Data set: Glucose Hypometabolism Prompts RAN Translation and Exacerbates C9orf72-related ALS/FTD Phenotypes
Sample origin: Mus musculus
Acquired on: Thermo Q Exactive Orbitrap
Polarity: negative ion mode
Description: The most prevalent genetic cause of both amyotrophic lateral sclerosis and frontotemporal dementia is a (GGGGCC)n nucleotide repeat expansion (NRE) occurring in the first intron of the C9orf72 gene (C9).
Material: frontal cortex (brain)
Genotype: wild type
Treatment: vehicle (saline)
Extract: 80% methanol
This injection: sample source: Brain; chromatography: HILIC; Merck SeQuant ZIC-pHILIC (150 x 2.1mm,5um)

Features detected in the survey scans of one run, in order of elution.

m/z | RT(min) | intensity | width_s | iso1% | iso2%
246.981 | 7.22 | 4.4e4 | 36 | - | -
728.152 | 7.22 | 4.4e4 | 13 | - | -
340.924 | 7.22 | 3.5e4 | 32 | - | -
128.040 | 7.22 | 3.4e4 | 31 | - | -
413.057 | 7.22 | 2.6e4 | 10 | - | -
429.149 | 7.22 | 2.5e4 | 14 | - | -
191.087 | 7.22 | 2.1e4 | 10 | - | -
365.072 | 7.22 | 1.9e4 | 26 | - | -
226.012 | 7.24 | 2.0e5 | 48 | - | -
210.983 | 7.24 | 1.3e5 | 45 | - | -
110.958 | 7.24 | 1.3e5 | 11 | - | -
147.066 | 7.24 | 1.1e5 | 12 | - | -
352.088 | 7.24 | 9.4e4 | 10 | - | -
209.066 | 7.24 | 5.2e4 | 22 | - | -
336.057 | 7.24 | 3.4e4 | 12 | - | -
321.046 | 7.24 | 2.9e4 | 10 | - | -
209.989 | 7.24 | 2.8e4 | 42 | - | -
305.073 | 7.26 | 2.2e4 | 14 | - | -
120.038 | 7.28 | 2.4e5 | 173 | - | -
149.045 | 7.28 | 1.1e5 | 19 | - | -
263.012 | 7.28 | 3.3e4 | 36 | - | -
304.067 | 7.28 | 2.9e4 | 9 | - | -
242.064 | 7.28 | 2.8e4 | 10 | - | -
199.041 | 7.28 | 2.0e4 | 12 | - | -
145.050 | 7.30 | 1.3e5 | 60 | - | -
174.012 | 7.30 | 9.6e4 | 42 | - | -
381.031 | 7.30 | 5.0e4 | 42 | - | -
322.136 | 7.30 | 4.0e4 | 8 | - | -
121.050 | 7.30 | 2.8e4 | 14 | - | -
118.014 | 7.30 | 2.3e4 | 40 | - | -
196.061 | 7.30 | 2.1e4 | 28 | - | -
197.044 | 7.32 | 6.0e4 | 14 | - | -
161.068 | 7.32 | 2.1e4 | 9 | - | -
347.025 | 7.35 | 2.3e5 | 26 | 14 | -
181.071 | 7.35 | 5.9e4 | 12 | - | -
272.883 | 7.35 | 5.7e4 | 35 | - | -
138.031 | 7.35 | 2.0e4 | 97 | - | -
128.074 | 7.35 | 1.8e4 | 40 | - | -
365.036 | 7.37 | 1.6e5 | 32 | 15 | -
145.014 | 7.37 | 1.2e5 | 45 | - | -
383.046 | 7.37 | 1.0e5 | 38 | 23 | -
364.052 | 7.37 | 9.2e4 | 25 | 17 | -
148.007 | 7.37 | 6.3e4 | 12 | - | -
169.062 | 7.37 | 5.1e4 | 17 | - | -
175.024 | 7.37 | 4.5e4 | 48 | - | -
125.900 | 7.37 | 3.7e4 | 12 | - | -
251.040 | 7.37 | 3.7e4 | 35 | - | -
237.008 | 7.37 | 3.5e4 | 45 | - | -
337.015 | 7.37 | 2.0e4 | 22 | - | -
290.945 | 7.37 | 1.8e4 | 14 | - | -
340.034 | 7.39 | 7.1e4 | 13 | - | -
250.057 | 7.39 | 5.0e4 | 33 | - | -
190.072 | 7.39 | 3.9e4 | 10 | - | -
141.023 | 7.39 | 3.1e4 | 45 | - | -
255.012 | 7.39 | 2.6e4 | 38 | - | -
336.898 | 7.39 | 1.8e4 | 22 | - | -
358.045 | 7.41 | 2.0e5 | 12 | 13 | -
275.122 | 7.41 | 1.3e5 | 14 | - | -
202.026 | 7.41 | 4.6e4 | 95 | - | -
417.146 | 7.41 | 3.0e4 | 16 | - | -
100.012 | 7.41 | 2.5e4 | 38 | - | -
139.999 | 7.43 | 3.5e4 | 35 | - | -
382.062 | 7.43 | 3.2e4 | 17 | - | -
313.096 | 7.43 | 2.4e4 | 18 | - | -
172.025 | 7.43 | 2.0e4 | 105 | - | -
175.013 | 7.43 | 1.9e4 | 33 | - | -
160.040 | 7.43 | 1.8e4 | 17 | - | -
124.004 | 7.45 | 8.1e4 | 32 | - | -
125.900 | 7.45 | 4.1e4 | 10 | - | -
130.014 | 7.45 | 3.7e4 | 47 | - | -
381.009 | 7.45 | 3.0e4 | 36 | - | -
442.147 | 7.45 | 2.8e4 | 9 | - | -
387.108 | 7.45 | 2.3e4 | 6 | - | -
463.012 | 7.45 | 2.0e4 | 25 | - | -
338.118 | 7.45 | 1.8e4 | 14 | - | -
220.082 | 7.48 | 8.3e4 | 32 | - | -
311.099 | 7.48 | 6.9e4 | 19 | - | -
280.103 | 7.48 | 4.4e4 | 24 | - | -
141.030 | 7.48 | 3.9e4 | 31 | - | -
215.089 | 7.48 | 3.7e4 | 16 | - | -
339.983 | 7.48 | 3.7e4 | 17 | - | -
359.083 | 7.48 | 3.3e4 | 10 | - | -
110.036 | 7.48 | 3.0e4 | 155 | - | -
387.026 | 7.48 | 2.5e4 | 31 | - | -
406.084 | 7.48 | 1.8e4 | 9 | - | -
256.970 | 7.50 | 2.8e5 | 14 | 7 | 37
304.044 | 7.50 | 1.3e5 | 10 | - | -
306.041 | 7.50 | 4.2e4 | 10 | - | -
141.011 | 7.50 | 3.5e4 | 30 | - | -
352.104 | 7.50 | 3.2e4 | 36 | - | -
275.994 | 7.50 | 2.1e4 | 12 | - | -
227.201 | 7.50 | 1.9e4 | 22 | - | -
142.051 | 7.52 | 2.5e5 | 18 | 6 | -
302.099 | 7.52 | 1.8e5 | 13 | 13 | -
273.997 | 7.52 | 6.5e4 | 14 | - | -
149.944 | 7.52 | 2.9e4 | 43 | - | -
324.081 | 7.52 | 2.2e4 | 10 | - | -
339.086 | 7.52 | 2.1e4 | 14 | - | -
292.140 | 7.52 | 2.0e4 | 23 | - | -
351.128 | 7.52 | 1.8e4 | 5 | - | -
206.049 | 7.52 | 1.8e4 | 6 | - | -
282.119 | 7.52 | 1.8e4 | 10 | - | -
190.014 | 7.54 | 2.3e5 | 57 | - | -
256.919 | 7.54 | 2.3e5 | 12 | - | -
222.098 | 7.54 | 1.0e5 | 21 | - | -
258.915 | 7.54 | 8.3e4 | 10 | - | -
334.896 | 7.54 | 5.5e4 | 12 | - | -
285.085 | 7.54 | 4.4e4 | 12 | - | -
306.059 | 7.54 | 3.4e4 | 14 | - | -
424.173 | 7.54 | 3.0e4 | 9 | - | -
369.133 | 7.54 | 2.7e4 | 10 | - | -
257.919 | 7.54 | 2.0e4 | 12 | - | -
365.153 | 7.54 | 1.9e4 | 17 | - | -
230.046 | 7.56 | 1.3e5 | 10 | - | -
340.070 | 7.56 | 1.3e5 | 13 | - | -
373.077 | 7.56 | 1.2e5 | 12 | 21 | -
322.060 | 7.56 | 9.5e4 | 12 | - | -
165.077 | 7.56 | 9.3e4 | 13 | - | -
163.061 | 7.56 | 7.2e4 | 17 | - | -
355.067 | 7.56 | 5.2e4 | 12 | - | -
100.040 | 7.56 | 3.7e4 | 26 | - | -
128.040 | 7.56 | 2.8e4 | 33 | - | -
193.071 | 7.56 | 2.3e4 | 19 | - | -
336.893 | 7.56 | 2.1e4 | 9 | - | -
319.076 | 7.56 | 2.0e4 | 6 | - | -
312.050 | 7.56 | 1.8e4 | 6 | - | -
188.036 | 7.56 | 1.8e4 | 10 | - | -
322.009 | 7.58 | 5.7e4 | 12 | - | -
180.052 | 7.58 | 1.8e4 | 8 | - | -
122.025 | 7.61 | 1.4e5 | 20 | - | -
125.900 | 7.61 | 4.3e4 | 10 | - | -
205.071 | 7.61 | 2.4e4 | 25 | - | -
119.069 | 7.61 | 2.1e4 | 33 | - | -
196.028 | 7.63 | 1.0e5 | 12 | - | -
236.034 | 7.63 | 2.2e4 | 9 | - | -
141.061 | 7.63 | 1.8e4 | 135 | - | -
352.140 | 7.65 | 1.5e5 | 9 | 16 | -
192.023 | 7.65 | 6.3e4 | 48 | - | -
203.023 | 7.65 | 5.6e4 | 93 | - | -
147.946 | 7.65 | 5.6e4 | 51 | - | -
390.981 | 7.65 | 3.2e4 | 15 | - | -
208.934 | 7.67 | 1.1e5 | 21 | - | -
328.963 | 7.67 | 2.4e4 | 35 | - | -
385.147 | 7.67 | 2.3e4 | 8 | - | -
153.055 | 7.67 | 2.0e4 | 10 | - | -
141.011 | 7.69 | 3.1e4 | 20 | - | -
350.109 | 7.69 | 3.0e4 | 16 | - | -
127.897 | 7.69 | 2.1e4 | 58 | - | -
140.973 | 7.69 | 2.1e4 | 155 | - | -
113.991 | 7.69 | 2.0e4 | 33 | - | -
190.008 | 7.69 | 2.0e4 | 45 | - | -
150.042 | 7.69 | 2.0e4 | 14 | - | -
289.048 | 7.69 | 2.0e4 | 13 | - | -
118.969 | 7.69 | 1.9e4 | 36 | - | -
287.051 | 7.71 | 6.5e4 | 11 | - | -
334.078 | 7.71 | 5.4e4 | 21 | - | -
125.900 | 7.71 | 4.6e4 | 22 | - | -
372.970 | 7.71 | 3.7e4 | 19 | - | -
334.027 | 7.71 | 2.8e4 | 6 | - | -
292.031 | 7.71 | 2.1e4 | 37 | - | -
429.154 | 7.71 | 2.0e4 | 10 | - | -
180.030 | 7.71 | 1.9e4 | 47 | - | -
258.056 | 7.71 | 1.9e4 | 22 | - | -
125.044 | 7.71 | 1.8e4 | 149 | - | -
352.088 | 7.73 | 2.0e5 | 10 | - | -
235.953 | 7.73 | 1.1e5 | 16 | - | -
393.101 | 7.73 | 7.5e4 | 14 | - | -
364.158 | 7.73 | 6.0e4 | 9 | - | -
210.931 | 7.73 | 4.9e4 | 20 | - | -
170.833 | 7.73 | 4.4e4 | 10 | - | -
285.093 | 7.73 | 2.4e4 | 20 | - | -
294.993 | 7.75 | 5.3e4 | 14 | - | -
447.159 | 7.75 | 3.9e4 | 7 | - | -
119.031 | 7.75 | 3.2e4 | 8 | - | -
313.931 | 7.75 | 3.0e4 | 11 | - | -
153.028 | 7.75 | 2.2e4 | 10 | - | -
141.012 | 7.75 | 2.2e4 | 9 | - | -
571.193 | 7.75 | 2.2e4 | 10 | - | -
233.978 | 7.75 | 2.1e4 | 31 | - | -
240.063 | 7.75 | 2.0e4 | 8 | - | -
157.062 | 7.75 | 1.9e4 | 152 | - | -
391.020 | 7.75 | 1.9e4 | 101 | - | -
345.113 | 7.78 | 2.2e5 | 15 | - | -
264.107 | 7.78 | 1.1e5 | 12 | - | -
283.078 | 7.78 | 7.6e4 | 12 | - | -
377.106 | 7.78 | 7.3e4 | 11 | - | -
395.116 | 7.78 | 7.0e4 | 12 | - | -
489.191 | 7.78 | 6.6e4 | 11 | - | -
256.059 | 7.78 | 6.1e4 | 32 | - | -
199.037 | 7.78 | 5.5e4 | 10 | - | -
100.051 | 7.78 | 3.6e4 | 11 | - | -
443.163 | 7.78 | 3.6e4 | 10 | - | -
249.095 | 7.78 | 2.8e4 | 9 | - | -
132.868 | 7.78 | 2.6e4 | 25 | - | -
320.062 | 7.78 | 2.6e4 | 13 | - | -
403.134 | 7.78 | 2.4e4 | 6 | - | -
408.178 | 7.78 | 2.2e4 | 11 | - | -
631.213 | 7.78 | 1.9e4 | 7 | - | -
467.207 | 7.80 | 2.4e5 | 10 | 15 | -
407.187 | 7.80 | 2.0e5 | 10 | - | -
